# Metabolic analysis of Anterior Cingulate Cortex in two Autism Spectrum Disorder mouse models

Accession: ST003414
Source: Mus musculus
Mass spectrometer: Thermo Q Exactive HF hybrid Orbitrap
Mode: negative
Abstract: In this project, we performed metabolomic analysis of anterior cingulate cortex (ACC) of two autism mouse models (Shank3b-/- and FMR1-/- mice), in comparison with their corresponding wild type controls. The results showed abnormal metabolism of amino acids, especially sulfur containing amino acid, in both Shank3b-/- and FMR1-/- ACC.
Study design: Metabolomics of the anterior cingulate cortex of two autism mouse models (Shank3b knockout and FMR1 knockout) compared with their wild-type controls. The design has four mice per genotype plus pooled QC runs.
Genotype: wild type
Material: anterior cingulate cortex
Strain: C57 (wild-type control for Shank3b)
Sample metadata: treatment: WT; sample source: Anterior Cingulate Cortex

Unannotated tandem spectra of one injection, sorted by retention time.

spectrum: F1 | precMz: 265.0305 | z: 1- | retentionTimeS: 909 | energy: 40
Ion m/z,Rel. Int.
73.071,0.124
96.960,0.219
131.014,0.170
133.010,1.000
203.997,0.100
221.024,0.218
263.232,0.122
265.031,0.289

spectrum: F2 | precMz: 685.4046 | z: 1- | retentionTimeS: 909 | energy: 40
Ion m/z,Rel. Int.
59.014,0.030
210.957,0.074
270.924,0.044
302.287,0.040
347.119,0.033
363.151,0.375
365.127,0.084
381.160,1.000
423.116,0.083
441.127,0.078
483.707,0.035
511.060,0.033
557.912,0.029
625.382,0.504

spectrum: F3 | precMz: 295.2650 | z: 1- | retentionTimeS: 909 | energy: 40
Ion m/z,Rel. Int.
236.257,0.005
295.265,1.000

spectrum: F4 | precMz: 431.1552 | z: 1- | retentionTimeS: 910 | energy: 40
Ion m/z,Rel. Int.
116.929,1.000
123.963,0.062
142.925,0.670
160.936,0.881
173.050,0.063
239.084,0.060
245.838,0.077
261.057,0.068
277.091,0.061
302.289,0.096
343.142,0.207
387.148,0.194
431.156,0.384

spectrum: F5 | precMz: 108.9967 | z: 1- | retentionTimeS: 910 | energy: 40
Ion m/z,Rel. Int.
60.975,0.052
76.970,1.000
84.110,0.039
90.986,0.057
94.981,0.263
108.997,0.336

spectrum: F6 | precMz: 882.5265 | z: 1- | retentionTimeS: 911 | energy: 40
Ion m/z,Rel. Int.
69.967,0.192
78.959,1.000
131.049,0.219
152.996,0.539
283.265,0.246
302.291,0.410
367.378,0.218
404.875,0.200
409.906,0.241
467.254,0.230
882.517,0.493

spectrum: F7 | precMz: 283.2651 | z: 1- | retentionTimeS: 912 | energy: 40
Ion m/z,Rel. Int.
283.167,0.008
283.265,1.000
283.341,0.015

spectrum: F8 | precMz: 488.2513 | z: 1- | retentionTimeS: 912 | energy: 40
Ion m/z,Rel. Int.
129.907,0.147
130.018,0.640
131.015,0.425
302.279,0.224
302.310,0.196
356.230,0.242
444.245,0.313
488.250,1.000

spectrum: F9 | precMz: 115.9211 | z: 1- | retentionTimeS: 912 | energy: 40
Ion m/z,Rel. Int.
99.926,0.396
100.926,0.011
115.921,1.000

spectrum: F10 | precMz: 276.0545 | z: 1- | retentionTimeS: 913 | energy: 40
Ion m/z,Rel. Int.
58.050,0.287
76.878,0.230
126.950,0.266
130.018,0.935
131.014,1.000
145.030,0.364
232.047,0.287
276.055,0.675

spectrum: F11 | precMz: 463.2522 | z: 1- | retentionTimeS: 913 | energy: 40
Ion m/z,Rel. Int.
74.096,0.493
79.025,0.525
302.274,1.000
302.315,0.967
445.243,0.926

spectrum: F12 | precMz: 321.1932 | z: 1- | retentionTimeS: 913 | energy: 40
Ion m/z,Rel. Int.
63.969,0.033
74.991,0.036
76.970,0.460
77.018,0.031
94.981,0.094
150.989,0.072
227.228,0.034
287.150,0.059
302.290,0.073
303.182,0.418
305.162,0.066
321.193,1.000

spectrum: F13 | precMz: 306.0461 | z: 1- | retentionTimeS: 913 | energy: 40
Ion m/z,Rel. Int.
59.963,0.239
130.017,0.263
131.014,0.322
147.058,0.298
174.025,0.888
175.021,0.927
181.065,0.280
288.036,0.861
302.298,1.000

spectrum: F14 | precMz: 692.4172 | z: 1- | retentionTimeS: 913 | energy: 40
Ion m/z,Rel. Int.
104.868,0.297
135.082,0.492
149.144,0.327
168.152,0.316
283.266,0.735
302.275,1.000
302.316,0.548

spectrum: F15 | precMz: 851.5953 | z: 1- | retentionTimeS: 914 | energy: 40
Ion m/z,Rel. Int.
78.959,0.288
118.151,0.211
120.866,0.161
302.296,0.612
363.149,0.418
607.371,1.000
851.592,0.556

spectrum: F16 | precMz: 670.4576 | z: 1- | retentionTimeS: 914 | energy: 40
Ion m/z,Rel. Int.
78.959,0.202
121.992,0.188
172.968,0.219
189.064,0.184
225.887,0.202
302.275,0.518
409.099,0.207
539.940,0.213
670.461,1.000

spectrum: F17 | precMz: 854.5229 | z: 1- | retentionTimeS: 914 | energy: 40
Ion m/z,Rel. Int.
78.959,1.000
111.843,0.647
129.913,0.588
714.096,0.670
766.221,0.700

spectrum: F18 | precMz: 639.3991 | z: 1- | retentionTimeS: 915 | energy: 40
Ion m/z,Rel. Int.
102.025,0.029
124.067,0.030
165.054,0.029
199.964,0.032
224.972,0.046
302.281,0.116
363.149,0.355
368.172,0.034
395.176,1.000
448.751,0.032
639.397,0.268

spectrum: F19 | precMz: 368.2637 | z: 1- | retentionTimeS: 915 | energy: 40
Ion m/z,Rel. Int.
57.922,0.528
59.945,0.517
61.989,1.000
64.040,0.574
87.921,0.536
145.894,0.527
266.977,0.549

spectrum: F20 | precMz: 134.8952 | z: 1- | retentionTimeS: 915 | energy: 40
Ion m/z,Rel. Int.
73.075,0.008
82.016,0.007
99.926,0.057
100.101,0.006
120.978,0.012
134.895,1.000

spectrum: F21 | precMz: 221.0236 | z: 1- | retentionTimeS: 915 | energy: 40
Ion m/z,Rel. Int.
64.970,0.025
65.079,0.025
89.002,0.126
146.972,0.022
161.891,0.024
195.796,0.030
203.014,0.034
221.024,1.000

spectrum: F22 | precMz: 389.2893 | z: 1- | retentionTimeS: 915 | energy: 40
Ion m/z,Rel. Int.
91.121,0.092
105.018,0.666
144.033,0.128
145.030,1.000
147.848,0.095
283.266,0.411
302.284,0.203

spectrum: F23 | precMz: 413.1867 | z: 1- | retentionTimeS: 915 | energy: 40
Ion m/z,Rel. Int.
115.921,0.067
154.948,0.247
168.964,1.000
186.974,0.052
302.296,0.024
363.151,0.040
381.160,0.030
397.155,0.031
413.186,0.151

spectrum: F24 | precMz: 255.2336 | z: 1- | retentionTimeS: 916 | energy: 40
Ion m/z,Rel. Int.
63.808,0.011
255.234,1.000

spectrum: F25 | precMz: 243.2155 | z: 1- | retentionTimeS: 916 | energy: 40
Ion m/z,Rel. Int.
89.043,0.024
135.071,0.008
141.929,0.043
142.926,0.085
227.184,0.112
243.216,1.000

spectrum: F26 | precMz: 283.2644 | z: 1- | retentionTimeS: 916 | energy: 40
Ion m/z,Rel. Int.
70.815,0.011
283.265,1.000

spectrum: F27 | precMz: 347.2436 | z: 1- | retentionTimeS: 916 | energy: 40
Ion m/z,Rel. Int.
59.014,1.000
160.162,0.252
173.155,0.259
289.704,0.293
302.286,0.665

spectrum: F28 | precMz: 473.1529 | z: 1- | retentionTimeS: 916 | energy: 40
Ion m/z,Rel. Int.
74.995,0.068
105.021,0.067
228.929,0.221
302.291,0.127
423.116,0.172
441.133,0.078
455.145,0.076
473.153,1.000

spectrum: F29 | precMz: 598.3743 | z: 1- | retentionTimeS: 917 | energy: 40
Ion m/z,Rel. Int.
78.959,0.228
118.966,0.209
292.301,0.236
302.301,1.000
468.656,0.251

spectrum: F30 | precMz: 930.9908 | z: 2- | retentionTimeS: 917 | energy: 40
Ion m/z,Rel. Int.
142.088,0.121
152.996,0.118
250.796,0.114
283.264,0.142
290.089,0.261
381.160,0.176
514.687,0.108
572.183,0.104
649.954,0.108
857.535,0.209
858.883,0.124
930.988,1.000
978.877,0.104
1512.309,0.122

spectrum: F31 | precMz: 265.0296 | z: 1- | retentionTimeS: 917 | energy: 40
Ion m/z,Rel. Int.
58.895,0.093
59.979,0.079
96.960,0.159
131.014,0.134
133.009,1.000
221.024,0.204
249.161,0.105
265.031,0.220

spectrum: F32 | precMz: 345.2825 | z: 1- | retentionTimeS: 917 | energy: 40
Ion m/z,Rel. Int.
80.874,0.480
142.925,0.668
179.901,0.592
302.280,1.000
341.048,0.536

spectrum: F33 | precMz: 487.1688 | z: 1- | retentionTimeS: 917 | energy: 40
Ion m/z,Rel. Int.
56.039,0.086
79.922,0.093
80.868,0.080
113.901,0.093
129.023,0.108
130.018,0.197
242.948,0.150
302.284,0.133
416.132,0.095
455.144,0.136
487.167,1.000

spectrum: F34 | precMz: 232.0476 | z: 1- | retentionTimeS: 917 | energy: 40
Ion m/z,Rel. Int.
59.014,0.317
142.925,0.163
143.926,0.103
232.048,1.000

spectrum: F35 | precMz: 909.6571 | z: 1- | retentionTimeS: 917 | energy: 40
Ion m/z,Rel. Int.
79.037,0.093
172.913,0.076
227.032,0.114
283.266,0.213
302.287,0.154
363.150,0.434
365.130,0.096
381.160,1.000
507.515,0.086
601.528,0.081
625.385,0.883

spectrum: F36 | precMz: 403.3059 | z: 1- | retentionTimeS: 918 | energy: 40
Ion m/z,Rel. Int.
63.047,0.371
74.913,0.304
149.129,0.329
149.143,0.333
158.050,0.395
159.045,1.000
283.266,0.797
302.287,0.716

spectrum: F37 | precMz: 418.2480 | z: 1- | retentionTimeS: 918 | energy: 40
Ion m/z,Rel. Int.
67.057,0.889
133.009,1.000
174.025,0.967
175.827,0.832
403.916,0.987

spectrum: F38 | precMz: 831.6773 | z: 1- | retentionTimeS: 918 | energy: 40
Ion m/z,Rel. Int.
283.265,1.000
302.294,0.031
547.406,0.042

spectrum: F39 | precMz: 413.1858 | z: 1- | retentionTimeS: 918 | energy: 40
Ion m/z,Rel. Int.
73.070,0.021
115.922,0.030
154.948,0.242
168.963,1.000
172.949,0.022
186.974,0.078
257.236,0.023
302.274,0.046
302.314,0.045
305.178,0.021
381.161,0.032
395.173,0.037
413.190,0.107

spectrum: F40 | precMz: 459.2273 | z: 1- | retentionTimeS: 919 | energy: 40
Ion m/z,Rel. Int.
59.014,0.570
78.959,0.078
90.934,0.058
118.885,0.050
152.997,0.081
156.179,0.051
214.914,0.101
270.923,0.059
283.265,1.000
302.310,0.167
388.211,0.056
432.204,0.062
459.227,0.796

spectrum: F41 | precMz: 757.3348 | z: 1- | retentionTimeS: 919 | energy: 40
Ion m/z,Rel. Int.
82.920,0.090
102.855,0.085
115.921,1.000
130.945,0.340
283.265,0.164
302.281,0.262
302.317,0.106
333.662,0.096
671.813,0.107

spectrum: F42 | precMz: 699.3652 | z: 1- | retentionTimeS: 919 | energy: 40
Ion m/z,Rel. Int.
177.829,0.119
205.922,0.131
232.962,0.112
302.297,0.411
391.186,0.130
395.171,0.155
423.112,0.200
455.143,0.289
699.365,1.000

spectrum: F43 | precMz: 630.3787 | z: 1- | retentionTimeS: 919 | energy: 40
Ion m/z,Rel. Int.
101.140,0.319
123.083,0.642
169.162,0.300
175.867,0.305
283.266,0.393
302.299,1.000
607.554,0.386
617.702,0.315

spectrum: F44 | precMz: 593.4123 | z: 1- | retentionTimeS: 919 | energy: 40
Ion m/z,Rel. Int.
67.952,0.876
97.206,0.985
149.139,0.999
190.498,1.000
269.149,0.889

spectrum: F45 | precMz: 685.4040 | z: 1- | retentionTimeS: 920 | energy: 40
Ion m/z,Rel. Int.
60.886,0.028
131.163,0.028
161.152,0.029
210.957,0.054
270.924,0.042
283.266,0.087
302.298,0.081
363.150,0.336
365.129,0.080
381.160,1.000
423.115,0.093
441.124,0.081
459.136,0.043
625.383,0.481

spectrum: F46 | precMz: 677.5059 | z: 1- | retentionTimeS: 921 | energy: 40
Ion m/z,Rel. Int.
82.116,0.036
83.876,0.033
179.912,0.036
283.265,1.000
302.296,0.183
352.148,0.041
598.039,0.044
669.896,0.040

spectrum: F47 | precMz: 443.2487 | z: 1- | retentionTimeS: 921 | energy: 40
Ion m/z,Rel. Int.
302.289,0.141
359.155,1.000
427.217,0.497
443.249,0.395

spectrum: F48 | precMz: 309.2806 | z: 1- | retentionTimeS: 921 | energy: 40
Ion m/z,Rel. Int.
77.319,0.011
309.280,1.000

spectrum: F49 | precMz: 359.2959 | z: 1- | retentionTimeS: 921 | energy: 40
Ion m/z,Rel. Int.
75.934,0.024
77.994,0.027
142.925,0.031
302.275,0.084
334.401,0.029
359.297,1.000

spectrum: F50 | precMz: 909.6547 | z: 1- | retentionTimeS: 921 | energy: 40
Ion m/z,Rel. Int.
283.265,0.168
302.295,0.185
363.150,0.313
365.126,0.118
370.288,0.069
381.160,1.000
625.382,0.827

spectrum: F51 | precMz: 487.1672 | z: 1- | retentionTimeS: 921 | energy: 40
Ion m/z,Rel. Int.
83.101,0.102
134.105,0.103
242.945,0.178
284.939,0.149
302.272,0.166
302.312,0.205
311.106,0.104
423.115,0.138
439.109,0.097
455.138,0.200
473.147,0.109
487.169,1.000

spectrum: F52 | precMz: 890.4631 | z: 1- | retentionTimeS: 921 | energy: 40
Ion m/z,Rel. Int.
78.959,1.000
99.927,0.270
115.921,0.303
137.911,0.186
141.909,0.154
149.119,0.201
180.902,0.222
196.895,0.345
201.875,0.213
206.141,0.159
257.115,0.173
283.266,0.396
302.298,0.701
436.319,0.202
846.464,0.191
890.459,0.320

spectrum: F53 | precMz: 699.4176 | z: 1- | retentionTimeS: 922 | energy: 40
Ion m/z,Rel. Int.
101.135,0.524
181.205,0.387
302.270,0.925
302.311,0.898
395.175,0.744
455.141,1.000
639.397,0.624
687.592,0.490

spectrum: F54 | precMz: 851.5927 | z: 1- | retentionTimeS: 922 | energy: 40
Ion m/z,Rel. Int.
61.063,0.124
214.928,0.163
268.207,0.157
363.147,0.206
411.087,0.137
437.167,0.122
457.371,0.123
607.371,1.000
851.586,0.495

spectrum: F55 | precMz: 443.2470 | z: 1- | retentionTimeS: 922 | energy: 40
Ion m/z,Rel. Int.
73.994,0.038
129.897,0.034
159.085,0.042
359.154,1.000
427.217,0.469
443.249,0.188

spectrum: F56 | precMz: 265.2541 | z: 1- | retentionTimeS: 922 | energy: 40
Ion m/z,Rel. Int.
51.012,0.039
96.960,0.104
131.014,0.040
133.009,0.256
142.058,0.037
193.920,0.047
221.023,0.054
265.254,1.000

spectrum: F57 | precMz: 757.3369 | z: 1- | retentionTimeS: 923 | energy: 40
Ion m/z,Rel. Int.
82.918,0.089
115.921,1.000
130.945,0.401
295.785,0.095
302.286,0.390

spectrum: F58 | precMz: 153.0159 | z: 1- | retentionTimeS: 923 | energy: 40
Ion m/z,Rel. Int.
78.959,0.049
89.003,0.049
125.068,0.030
133.010,1.000
153.017,0.215

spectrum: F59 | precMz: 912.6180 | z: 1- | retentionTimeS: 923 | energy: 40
Ion m/z,Rel. Int.
78.959,0.527
115.921,0.576
145.049,0.590
172.949,0.594
211.830,0.502
235.960,0.490
238.934,0.513
673.372,0.546
813.995,0.544
852.592,1.000

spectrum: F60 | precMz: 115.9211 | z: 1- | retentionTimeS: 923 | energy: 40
Ion m/z,Rel. Int.
99.926,0.382
100.926,0.011
115.921,1.000

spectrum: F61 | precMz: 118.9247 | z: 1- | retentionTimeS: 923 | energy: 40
Ion m/z,Rel. Int.
99.926,0.028
101.924,0.055
102.930,0.017
118.925,1.000

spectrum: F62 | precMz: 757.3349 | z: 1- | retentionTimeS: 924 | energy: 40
Ion m/z,Rel. Int.
115.921,1.000
130.945,0.453
136.952,0.084
153.846,0.082
268.989,0.088

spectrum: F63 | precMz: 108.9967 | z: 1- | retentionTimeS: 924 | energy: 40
Ion m/z,Rel. Int.
60.975,0.034
72.927,0.036
76.970,1.000
90.986,0.062
94.981,0.299
108.997,0.339
